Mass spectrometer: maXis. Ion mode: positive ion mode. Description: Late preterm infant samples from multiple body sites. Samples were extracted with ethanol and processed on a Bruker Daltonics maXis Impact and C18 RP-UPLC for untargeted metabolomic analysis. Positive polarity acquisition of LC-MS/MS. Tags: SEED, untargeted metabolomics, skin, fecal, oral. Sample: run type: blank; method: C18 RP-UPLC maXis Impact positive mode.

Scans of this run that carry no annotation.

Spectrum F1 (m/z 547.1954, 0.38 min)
233.0787 : 15
337.1045 : 100
338.1106 : 19

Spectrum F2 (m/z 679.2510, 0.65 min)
337.1048 : 50
338.1071 : 11
365.1357 : 100
366.1400 : 21

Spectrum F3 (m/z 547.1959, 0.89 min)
233.0786 : 20
337.1049 : 100
338.1089 : 24

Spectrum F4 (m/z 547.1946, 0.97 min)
233.0793 : 16
337.1044 : 100
338.1087 : 23

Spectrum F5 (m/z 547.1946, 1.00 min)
233.0794 : 16
337.1039 : 100
338.1085 : 23

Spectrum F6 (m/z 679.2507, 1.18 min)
337.1045 : 56
338.1075 : 10
365.1363 : 100
366.1390 : 22
367.1439 : 4

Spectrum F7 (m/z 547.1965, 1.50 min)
233.0787 : 14
337.1043 : 100
338.1076 : 19

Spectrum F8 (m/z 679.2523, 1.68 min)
337.1046 : 54
338.1075 : 11
365.1361 : 100
366.1403 : 24

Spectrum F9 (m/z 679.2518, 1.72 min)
337.1045 : 46
338.1104 : 12
365.1359 : 100
366.1390 : 18

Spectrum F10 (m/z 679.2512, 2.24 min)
337.1052 : 53
338.1072 : 10
365.1365 : 100
366.1396 : 22

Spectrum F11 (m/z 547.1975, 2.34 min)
233.0770 : 16
337.1056 : 100
338.1069 : 13

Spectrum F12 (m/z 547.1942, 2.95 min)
233.0788 : 12
337.1043 : 100
338.1060 : 15

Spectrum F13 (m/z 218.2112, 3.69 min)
95.0503 : 9
105.0342 : 53
160.9930 : 10
179.0015 : 37
197.0124 : 55
215.0222 : 100
216.0285 : 7

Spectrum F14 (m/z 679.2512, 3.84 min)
337.1050 : 49
338.1095 : 12
365.1368 : 100
366.1393 : 20

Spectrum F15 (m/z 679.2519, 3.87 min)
337.1043 : 51
338.1087 : 11
365.1359 : 100
366.1393 : 22

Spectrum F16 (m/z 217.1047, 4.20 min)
56.9660 : 6
95.0506 : 12
105.0345 : 65
117.0011 : 5
160.9952 : 12
179.0019 : 24
180.0051 : 6
197.0125 : 49
215.0231 : 100

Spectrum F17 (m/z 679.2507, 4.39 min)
337.1051 : 55
338.1089 : 11
365.1361 : 100
366.1399 : 23

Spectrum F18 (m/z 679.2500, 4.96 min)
337.1043 : 49
338.1090 : 12
365.1365 : 100
366.1397 : 24

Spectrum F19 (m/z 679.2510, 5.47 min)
337.1052 : 50
338.1074 : 12
365.1365 : 100
366.1397 : 23

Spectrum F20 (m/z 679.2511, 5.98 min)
337.1047 : 46
338.1086 : 10
365.1364 : 100
366.1385 : 24

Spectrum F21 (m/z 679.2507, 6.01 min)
337.1039 : 52
338.1085 : 11
365.1362 : 100
366.1411 : 24

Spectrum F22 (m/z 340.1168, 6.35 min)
105.0340 : 100
149.0611 : 7
150.9819 : 6
163.0752 : 80
337.1097 : 5
338.1092 : 35

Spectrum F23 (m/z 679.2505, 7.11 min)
337.1046 : 48
338.1081 : 10
365.1359 : 100
366.1396 : 19

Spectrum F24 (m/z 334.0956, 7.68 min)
105.0335 : 35
149.0601 : 100
150.0627 : 15
197.0082 : 4
215.0217 : 8

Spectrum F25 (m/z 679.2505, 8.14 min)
337.1055 : 51
338.1083 : 11
365.1368 : 100
366.1392 : 20

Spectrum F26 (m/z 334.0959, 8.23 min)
105.0337 : 25
149.0602 : 100
150.0629 : 15
215.0208 : 4

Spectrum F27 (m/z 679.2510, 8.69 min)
337.1050 : 50
338.1065 : 10
365.1356 : 100
366.1396 : 21

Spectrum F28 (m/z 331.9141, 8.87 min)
105.0342 : 20
149.0594 : 100
150.0647 : 11
308.8964 : 4

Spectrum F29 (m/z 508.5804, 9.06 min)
337.1075 : 13
506.5628 : 5
508.5819 : 100

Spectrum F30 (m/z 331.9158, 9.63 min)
105.0322 : 18
149.0603 : 100
150.0632 : 13
308.9008 : 9

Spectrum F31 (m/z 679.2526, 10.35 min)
337.1059 : 50
338.1085 : 10
365.1363 : 100
366.1392 : 24

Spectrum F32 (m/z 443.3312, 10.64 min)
177.0263 : 6
179.0679 : 13
315.0979 : 8
333.1061 : 8
389.1694 : 18
440.5066 : 8
441.3148 : 8
443.3349 : 100

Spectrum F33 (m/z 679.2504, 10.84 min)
337.1043 : 49
338.1081 : 10
365.1361 : 100
366.1396 : 21

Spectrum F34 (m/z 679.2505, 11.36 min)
337.1049 : 54
338.1072 : 8
365.1363 : 100
366.1376 : 18
367.1420 : 4
495.2640 : 5
551.3251 : 8
607.3941 : 7
663.4609 : 5

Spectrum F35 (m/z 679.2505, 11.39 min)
337.1051 : 43
338.1087 : 8
365.1358 : 100
366.1411 : 18
367.1421 : 5
551.3259 : 5

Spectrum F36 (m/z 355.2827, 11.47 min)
115.9646 : 6
116.9718 : 7
133.9732 : 6
149.0619 : 5
355.2831 : 100

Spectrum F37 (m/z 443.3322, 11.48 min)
135.9747 : 5
140.9840 : 5
179.0668 : 10
259.0332 : 17
315.0987 : 20
333.1056 : 14
337.1144 : 5
343.1642 : 7
371.1599 : 5
389.1713 : 17
441.3250 : 6
443.3345 : 100

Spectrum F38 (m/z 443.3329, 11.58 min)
115.9641 : 6
117.9595 : 5
133.9736 : 6
177.0295 : 5
179.0686 : 9
259.0327 : 11
315.0977 : 14
333.1072 : 5
389.1706 : 12
390.1765 : 5
441.3802 : 5
443.3324 : 100

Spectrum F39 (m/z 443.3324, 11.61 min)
105.0331 : 5
115.9638 : 13
179.0661 : 9
259.0331 : 8
287.1008 : 5
315.0987 : 21
333.1044 : 6
343.1743 : 5
389.1699 : 15
440.5114 : 7
443.3335 : 100

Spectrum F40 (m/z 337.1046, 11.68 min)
133.9736 : 4
335.1477 : 3
335.1815 : 13
337.1042 : 100
